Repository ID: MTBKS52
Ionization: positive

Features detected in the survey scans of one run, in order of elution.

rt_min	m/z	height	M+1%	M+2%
16.23	182.190	2.8e1	-	-
16.23	215.124	2.0e1	-	-
16.23	443.312	1.5e1	-	-
16.23	124.091	1.2e1	-	-
16.23	469.903	9.8e0	-	-
16.24	646.568	5.3e1	-	-
16.24	677.619	2.8e1	-	-
16.24	532.446	2.6e1	-	-
16.24	535.471	2.2e1	-	-
16.24	485.317	2.2e1	-	-
16.24	537.486	3.1e1	-	-
16.24	696.598	2.9e1	-	-
16.24	102.131	2.3e1	-	-
16.24	506.436	2.1e1	-	-
16.24	784.692	1.2e1	-	-
16.25	609.561	4.6e1	-	-
16.25	658.575	4.0e1	-	-
16.25	567.520	3.4e1	-	-
16.25	686.594	3.4e1	-	-
16.25	670.566	2.8e1	-	-
16.25	628.511	2.6e1	-	-
16.25	720.680	2.4e1	-	-
16.25	529.359	1.7e1	-	-
16.25	703.638	1.6e1	-	-
16.25	667.648	1.5e1	-	-
16.25	568.374	1.4e1	-	-
16.26	562.491	5.2e1	-	-
16.26	522.467	3.6e1	-	-
16.26	551.495	3.1e1	-	-
16.26	539.479	2.7e1	-	-
16.26	639.625	2.4e1	-	-
16.26	494.436	1.8e1	-	-
16.26	740.627	1.5e1	-	-
16.26	365.870	1.0e1	-	-
16.27	583.557	3.5e1	-	-
16.27	399.284	2.6e1	-	-
16.27	528.492	2.3e1	-	-
16.28	589.496	3.9e1	-	-
16.28	531.340	1.6e1	-	-
16.28	442.284	1.1e1	-	-
16.29	676.623	5.2e1	-	-
16.29	524.484	4.3e1	-	-
16.29	600.513	3.2e1	-	-
16.29	146.986	3.1e1	-	-
16.29	654.524	2.7e1	-	-
16.29	509.452	2.1e1	-	-
16.29	756.656	1.6e1	-	-
16.29	136.023	1.2e1	-	-
16.29	185.115	1.1e1	-	-
16.29	500.473	1.1e1	-	-
16.30	624.587	4.9e1	-	-
16.30	413.249	3.7e1	-	-
16.30	633.104	3.4e1	-	-
16.30	534.471	3.2e1	-	-
16.30	541.516	2.4e1	-	-
16.30	634.098	2.2e1	-	-
16.30	102.087	1.6e1	-	-
16.30	715.136	1.5e1	-	-
16.30	621.572	4.5e1	-	-
16.30	607.543	4.5e1	-	-
16.30	605.539	3.9e1	-	-
16.30	656.559	3.5e1	-	-
16.30	690.640	3.3e1	-	-
16.30	430.887	1.9e1	-	-
16.30	511.477	1.8e1	-	-
16.31	633.570	3.2e1	-	-
16.31	561.464	2.6e1	-	-
16.31	556.533	2.5e1	-	-
16.31	681.647	2.1e1	-	-
16.31	338.329	2.1e1	-	-
16.31	186.982	1.3e1	-	-
16.32	666.626	4.7e1	-	-
16.32	686.593	4.1e1	-	-
16.32	482.435	2.1e1	-	-
16.32	436.334	1.1e1	-	-
16.33	577.505	3.6e1	-	-
16.33	484.460	2.2e1	-	-
16.33	145.959	1.9e1	-	-
16.33	186.146	1.8e1	-	-
16.34	672.590	4.5e1	-	-
16.34	599.479	2.3e1	-	-
16.34	748.697	1.8e1	-	-
16.34	773.655	1.3e1	-	-
16.35	574.493	4.5e1	-	-
16.35	526.491	4.1e1	-	-
16.35	512.469	3.6e1	-	-
16.35	129.989	3.5e1	-	-
16.35	682.573	2.8e1	-	-
16.35	875.610	1.1e1	-	-
16.35	716.636	2.7e1	-	-
16.35	601.492	2.7e1	-	-
16.35	706.664	2.4e1	-	-
16.35	197.972	1.5e1	-	-
16.35	725.605	1.4e1	-	-
16.35	170.098	1.4e1	-	-
16.35	772.698	1.0e1	-	-
16.36	581.529	4.3e1	-	-
16.36	565.511	4.1e1	-	-
16.36	645.555	3.7e1	-	-
16.36	603.515	3.5e1	-	-
16.36	670.585	3.2e1	-	-
16.36	679.635	3.2e1	-	-
16.36	103.962	2.4e1	-	-
16.36	597.453	1.4e1	-	-
16.37	664.612	5.0e1	-	-
16.37	609.567	4.1e1	-	-
16.37	688.605	3.5e1	-	-
16.37	614.523	3.1e1	-	-
16.37	563.491	2.5e1	-	-
16.37	611.468	1.9e1	-	-
16.37	937.512	1.4e1	-	-
16.37	485.469	1.1e1	-	-
16.37	113.019	1.1e1	-	-
16.38	630.537	4.7e1	-	-
16.38	690.611	3.8e1	-	-
16.38	112.092	2.0e1	-	-
16.39	628.531	4.3e1	-	-
16.39	579.526	3.9e1	-	-
16.39	583.548	3.0e1	-	-
16.39	570.538	3.0e1	-	-
16.39	510.467	2.8e1	-	-
16.39	520.436	2.5e1	-	-
16.40	602.514	4.9e1	-	-
16.40	562.489	4.7e1	-	-
16.40	623.577	4.5e1	-	-
16.40	678.636	4.2e1	-	-
16.40	522.475	2.8e1	-	-
16.40	586.488	2.2e1	-	-
16.40	326.860	1.0e1	-	-
16.40	124.097	9.1e0	-	-
16.41	660.593	5.0e1	-	-
16.41	714.616	2.7e1	-	-
16.41	706.655	2.6e1	-	-
16.41	549.478	2.6e1	-	-
16.41	485.323	2.4e1	-	-
16.41	535.456	2.0e1	-	-
16.41	506.435	1.9e1	-	-
16.41	680.632	3.2e1	-	-
16.41	561.470	2.4e1	-	-
16.41	669.552	2.1e1	-	-
16.42	441.281	4.0e1	-	-
16.42	496.452	2.7e1	-	-
16.42	881.520	1.9e1	-	-
16.42	259.147	1.4e1	-	-
16.42	497.445	9.1e0	-	-
16.43	638.601	4.9e1	-	-
16.43	621.554	4.3e1	-	-
16.43	619.547	3.7e1	-	-
16.43	520.448	2.9e1	-	-
16.43	186.149	1.9e1	-	-
16.43	140.997	1.8e1	-	-
16.43	544.433	1.7e1	-	-
16.43	149.026	9.1e0	-	-
16.44	617.526	5.0e1	-	-
16.44	562.496	4.7e1	-	-
16.44	595.555	3.8e1	-	-
16.44	560.474	3.3e1	-	-
16.44	471.297	2.4e1	-	-
16.44	641.523	1.9e1	-	-
16.44	401.925	1.6e1	-	-
16.44	466.385	1.6e1	-	-
16.45	399.285	2.8e1	-	-
16.45	129.994	2.7e1	-	-
16.45	625.492	1.8e1	-	-
16.45	419.292	1.7e1	-	-
16.45	469.902	1.4e1	-	-
16.46	630.538	4.0e1	-	-
16.46	182.186	3.1e1	-	-
16.46	657.551	2.6e1	-	-
16.46	494.434	2.5e1	-	-
16.46	427.272	2.1e1	-	-
16.46	136.026	1.2e1	-	-
16.46	576.510	5.2e1	-	-
16.46	630.547	4.5e1	-	-
16.46	536.476	4.1e1	-	-
16.46	574.483	3.3e1	-	-
16.46	551.484	3.2e1	-	-
16.46	146.984	2.8e1	-	-
16.46	443.302	2.5e1	-	-
16.46	184.981	2.2e1	-	-
16.46	732.617	1.9e1	-	-
16.47	692.629	3.8e1	-	-
16.47	546.456	3.6e1	-	-
16.47	577.508	3.3e1	-	-
16.47	556.534	2.8e1	-	-
16.47	509.448	1.8e1	-	-
16.47	518.433	1.5e1	-	-
16.48	524.483	3.8e1	-	-
16.48	718.658	2.6e1	-	-
16.48	515.329	2.5e1	-	-
16.49	550.499	4.7e1	-	-
16.49	649.594	4.1e1	-	-
16.49	651.597	3.8e1	-	-
16.49	680.545	2.7e1	-	-
16.49	482.441	1.8e1	-	-
16.49	598.421	1.8e1	-	-
16.49	506.432	1.8e1	-	-
16.50	690.627	3.5e1	-	-
16.50	563.492	3.4e1	-	-
16.50	657.540	2.1e1	-	-
16.50	186.145	2.1e1	-	-
16.50	170.096	1.7e1	-	-
16.50	527.500	1.5e1	-	-
16.51	655.526	2.9e1	-	-
16.51	519.426	1.7e1	-	-
16.52	676.615	4.8e1	-	-
16.52	595.547	4.2e1	-	-
16.52	643.534	3.0e1	-	-
16.52	546.470	2.8e1	-	-
16.52	612.594	2.6e1	-	-
16.52	523.470	2.4e1	-	-
16.52	667.538	2.0e1	-	-
16.52	397.273	1.7e1	-	-
16.52	498.880	1.1e1	-	-
16.53	534.463	3.1e1	-	-
16.53	559.344	1.3e1	-	-
16.53	185.116	1.1e1	-	-
16.54	630.544	4.7e1	-	-
16.54	629.521	3.6e1	-	-
16.54	663.614	3.6e1	-	-
16.54	659.566	3.4e1	-	-
16.54	565.497	3.4e1	-	-
16.54	601.498	3.2e1	-	-
16.54	215.121	2.9e1	-	-
16.54	833.557	1.2e1	-	-
16.54	100.511	1.1e1	-	-
16.55	672.586	3.8e1	-	-
16.55	619.545	3.7e1	-	-
16.55	146.982	3.6e1	-	-
16.55	520.450	2.4e1	-	-
16.56	588.497	4.5e1	-	-
16.56	631.540	3.9e1	-	-
16.56	526.503	3.8e1	-	-
16.56	657.531	3.0e1	-	-
16.56	112.090	1.9e1	-	-
16.56	500.474	1.4e1	-	-
16.57	666.629	4.0e1	-	-
16.57	647.577	3.6e1	-	-
16.57	623.573	3.6e1	-	-
16.57	613.486	2.5e1	-	-
16.57	217.097	1.7e1	-	-
16.57	616.517	4.3e1	-	-
16.57	678.628	4.2e1	-	-
16.57	686.595	3.5e1	-	-
16.57	480.416	1.3e1	-	-
16.57	393.283	1.2e1	-	-
16.58	413.246	4.6e1	-	-
16.58	524.480	4.2e1	-	-
16.58	229.137	3.0e1	-	-
16.58	673.579	3.0e1	-	-
16.58	559.459	2.3e1	-	-
16.58	508.440	2.2e1	-	-
16.58	102.095	2.1e1	-	-
16.58	383.266	1.5e1	-	-
16.58	170.098	1.5e1	-	-
16.58	435.346	9.1e0	-	-
16.59	624.575	5.4e1	-	-
16.59	597.571	2.9e1	-	-
16.59	508.460	2.6e1	-	-
16.59	527.503	1.8e1	-	-
16.59	507.436	1.5e1	-	-
16.60	538.486	4.6e1	-	-
16.60	663.593	2.9e1	-	-
16.60	443.307	2.6e1	-	-
16.60	469.894	2.5e1	-	-
16.60	304.958	2.0e1	-	-
16.60	143.957	9.2e0	-	-
16.60	486.467	9.1e0	-	-
16.61	273.162	4.5e1	-	-
16.61	714.620	2.5e1	-	-
16.62	558.471	2.6e1	-	-
16.62	627.494	2.0e1	-	-
16.62	673.809	1.3e1	-	-
16.62	746.565	1.2e1	-	-
16.63	644.555	5.0e1	-	-
16.63	430.885	3.0e1	-	-
16.63	338.327	1.8e1	-	-
16.63	401.917	1.7e1	-	-
16.63	355.265	1.6e1	-	-
16.63	676.603	5.3e1	-	-
16.63	674.594	4.3e1	-	-
16.63	688.613	4.3e1	-	-
16.63	595.549	3.8e1	-	-
16.63	512.483	2.8e1	33	-
16.63	561.475	2.1e1	-	-
16.63	112.094	1.8e1	-	-
16.64	550.495	4.9e1	-	-
16.64	619.550	4.7e1	-	-
16.64	562.485	4.4e1	-	-
16.64	688.600	3.9e1	-	-
16.64	601.498	3.2e1	-	-
16.64	698.600	2.9e1	-	-
16.64	730.645	2.5e1	-	-
16.64	685.591	2.0e1	-	-
16.64	470.450	1.2e1	-	-
16.65	631.549	4.6e1	-	-
16.65	670.560	2.3e1	-	-
16.65	450.367	1.1e1	-	-
16.66	605.523	5.1e1	-	-
16.66	635.575	4.9e1	-	-
16.66	498.465	2.4e1	-	-
16.66	532.444	2.4e1	-	-
16.66	625.161	1.8e1	-	-
16.67	182.188	3.3e1	-	-
16.67	684.583	3.1e1	-	-
16.67	572.483	2.6e1	-	-
16.67	669.555	2.6e1	-	-
16.67	170.096	1.4e1	-	-
16.68	621.553	4.2e1	-	-
16.68	273.158	3.9e1	-	-
16.68	577.503	3.6e1	-	-
16.68	526.490	3.2e1	-	-
16.68	701.628	1.8e1	-	-
16.68	505.411	1.5e1	-	-
16.68	518.421	1.4e1	-	-
16.68	677.615	2.3e1	-	-
16.68	171.148	1.5e1	-	-
16.69	704.638	4.2e1	-	-
16.69	167.033	3.8e1	-	-
16.69	637.586	3.6e1	-	-
16.69	645.544	3.5e1	-	-
16.69	551.478	3.2e1	-	-
16.69	229.135	3.1e1	-	-
16.69	563.493	2.8e1	-	-
16.69	535.460	2.4e1	-	-
16.69	338.321	2.0e1	-	-
16.70	565.493	3.5e1	-	-
16.70	399.285	2.8e1	-	-
16.70	401.916	2.1e1	-	-
16.71	783.516	5.0e1	-	-
16.71	695.618	3.3e1	-	-
16.71	615.104	2.9e1	-	-
16.71	443.295	1.9e1	-	-
16.71	525.476	1.8e1	-	-
16.71	146.977	1.5e1	-	-
16.71	124.093	1.2e1	-	-
16.72	469.898	2.5e1	-	-
16.72	531.379	2.1e1	-	-
16.72	532.438	2.1e1	-	-
16.73	616.525	5.0e1	-	-
16.73	678.620	4.3e1	-	-
16.73	591.510	4.2e1	-	-
16.73	649.588	3.1e1	-	-
16.73	537.484	2.8e1	-	-
16.73	617.095	1.6e1	-	-
16.73	528.490	1.4e1	-	-
16.74	579.517	5.1e1	-	-
16.74	670.584	3.3e1	-	-
16.74	638.176	2.7e1	-	-
16.74	586.494	2.5e1	-	-
16.74	112.087	1.2e1	-	-
16.74	173.077	1.2e1	-	-
16.74	635.563	4.5e1	-	-
16.74	607.549	4.2e1	-	-
16.74	661.611	3.6e1	-	-
16.74	628.534	3.1e1	-	-
16.74	682.573	2.4e1	-	-
16.74	566.858	1.2e1	-	-
16.75	540.510	3.6e1	-	-
16.75	512.477	2.8e1	-	-
16.75	714.618	2.3e1	-	-
16.76	554.520	4.4e1	-	-
16.76	273.160	4.3e1	-	-
16.76	548.473	3.6e1	-	-
16.76	436.333	3.4e1	-	-
16.76	534.462	3.1e1	-	-
16.76	631.530	3.1e1	-	-
16.76	589.507	3.0e1	-	-
16.76	598.594	1.8e1	-	-
16.76	728.661	1.6e1	-	-
16.77	605.528	4.5e1	-	-
16.77	716.638	3.7e1	-	-
16.77	593.534	3.0e1	-	-
16.77	599.489	2.6e1	-	-
16.77	699.582	2.6e1	-	-
16.77	558.461	1.9e1	-	-
16.78	574.486	3.4e1	-	-
16.78	520.446	3.1e1	-	-
16.78	629.536	2.6e1	-	-
16.78	427.284	2.1e1	-	-
16.78	939.523	1.9e1	-	-
16.79	595.550	3.5e1	-	-
16.79	673.579	2.2e1	-	-
16.79	559.441	1.8e1	-	-
16.79	554.380	1.1e1	-	-
16.79	718.634	3.7e1	-	-
16.79	215.124	3.2e1	-	-
16.79	399.289	3.1e1	-	-
16.79	304.962	3.1e1	-	-
16.79	586.487	2.1e1	-	-
16.79	383.259	1.9e1	-	-
16.80	158.966	5.0e1	-	-
16.80	593.547	4.5e1	-	-
16.80	675.598	4.0e1	-	-
16.80	533.447	2.3e1	-	-
16.80	512.468	1.9e1	-	-
16.80	304.286	1.2e1	-	-
16.80	136.021	1.0e1	-	-
16.81	672.587	4.7e1	-	-
16.81	678.633	4.5e1	-	-
